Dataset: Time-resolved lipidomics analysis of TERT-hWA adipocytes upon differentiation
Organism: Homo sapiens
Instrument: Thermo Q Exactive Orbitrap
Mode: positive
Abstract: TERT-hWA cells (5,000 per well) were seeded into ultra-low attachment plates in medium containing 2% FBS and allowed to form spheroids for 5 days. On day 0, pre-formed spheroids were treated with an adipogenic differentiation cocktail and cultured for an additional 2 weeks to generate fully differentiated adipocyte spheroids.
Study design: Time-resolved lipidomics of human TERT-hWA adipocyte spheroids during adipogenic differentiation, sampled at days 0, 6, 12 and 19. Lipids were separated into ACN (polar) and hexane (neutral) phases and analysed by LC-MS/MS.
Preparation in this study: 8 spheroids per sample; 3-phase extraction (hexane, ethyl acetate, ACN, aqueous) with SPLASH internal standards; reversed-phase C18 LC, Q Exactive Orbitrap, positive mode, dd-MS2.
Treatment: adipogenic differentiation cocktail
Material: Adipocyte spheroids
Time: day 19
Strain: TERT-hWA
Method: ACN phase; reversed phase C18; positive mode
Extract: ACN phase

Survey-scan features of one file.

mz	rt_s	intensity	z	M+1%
269.248	1904	1.8e5	-	-
584.474	1904	1.7e5	1	30
391.108	1904	1.4e5	-	-
441.211	1904	7.1e4	-	-
628.194	1904	6.4e4	-	-
341.267	1904	6.4e4	-	-
378.321	1904	6.1e4	-	-
305.172	1904	5.8e4	-	-
271.190	1907	8.6e4	-	-
752.791	1907	7.5e4	-	-
374.327	1907	7.1e4	-	-
352.234	1907	6.5e4	-	-
369.888	1909	1.7e5	-	-
288.217	1909	6.0e4	-	-
274.171	1909	5.9e4	-	-
344.035	1909	5.8e4	-	-
272.259	1909	5.6e4	-	-
308.941	1912	1.3e5	-	-
399.250	1912	6.9e4	-	-
273.139	1912	4.8e4	-	-
325.200	1914	1.0e5	-	-
709.826	1914	7.7e4	-	-
613.184	1914	6.8e4	-	-
357.919	1914	6.2e4	-	-
380.229	1914	5.7e4	-	-
886.769	1914	5.3e4	-	-
299.147	1917	1.6e5	-	-
442.302	1917	1.1e5	-	-
286.908	1917	1.1e5	-	-
468.816	1917	7.2e4	-	-
305.246	1917	6.6e4	-	-
319.285	1917	6.0e4	-	-
357.204	1917	5.9e4	-	-
389.113	1917	5.8e4	-	-
588.553	1917	5.8e4	-	-
429.320	1917	5.7e4	-	-
476.419	1917	5.5e4	-	-
306.944	1920	1.3e5	-	-
257.100	1920	8.4e4	-	-
462.147	1920	6.9e4	-	-
478.927	1920	6.7e4	-	-
787.842	1920	6.7e4	-	-
307.152	1920	5.5e4	-	-
762.821	1922	6.3e4	-	-
416.374	1922	6.2e4	-	-
463.132	1922	6.1e4	-	-
803.544	1922	5.7e4	-	-
427.246	1922	5.5e4	-	-
688.522	1922	5.3e4	-	-
480.841	1925	1.4e5	-	-
818.781	1925	7.8e4	-	-
538.146	1925	6.4e4	-	-
331.224	1928	1.0e5	-	-
288.225	1928	9.3e4	-	-
367.210	1928	5.4e4	-	-
268.199	1928	5.4e4	-	-
439.872	1928	5.3e4	-	-
349.061	1930	1.7e5	-	-
329.158	1930	1.6e5	-	-
283.152	1930	1.4e5	-	-
453.399	1930	1.0e5	-	-
297.169	1930	9.8e4	-	-
335.175	1930	9.0e4	-	-
253.216	1930	8.1e4	-	-
626.213	1930	7.2e4	-	-
288.217	1930	6.9e4	-	-
267.269	1930	5.9e4	-	-
568.325	1930	5.1e4	-	-
284.994	1933	1.4e5	-	-
344.866	1933	1.3e5	-	-
420.969	1933	1.1e5	-	-
394.302	1933	1.1e5	-	-
832.242	1933	7.7e4	-	-
300.181	1933	5.7e4	-	-
295.152	1936	1.2e5	-	-
258.171	1936	6.3e4	-	-
665.461	1936	5.2e4	-	-
281.100	1936	5.1e4	-	-
806.814	1936	5.0e4	-	-
322.296	1936	4.6e4	-	-
546.832	1938	1.8e5	-	-
325.163	1938	1.2e5	-	-
641.839	1938	9.2e4	-	-
362.228	1938	6.1e4	-	-
272.222	1938	5.5e4	-	-
291.157	1938	5.3e4	-	-
385.184	1941	1.2e5	-	-
352.984	1941	9.9e4	-	-
774.274	1941	7.0e4	-	-
283.175	1941	6.4e4	-	-
297.205	1941	6.0e4	-	-
280.176	1941	4.4e4	-	-
274.165	1944	1.5e5	-	-
395.357	1944	1.4e5	-	-
682.807	1944	1.3e5	-	-
573.851	1944	1.2e5	-	-
369.189	1944	1.2e5	-	-
302.197	1944	1.2e5	-	-
283.226	1944	8.3e4	-	-
402.358	1944	6.1e4	-	-
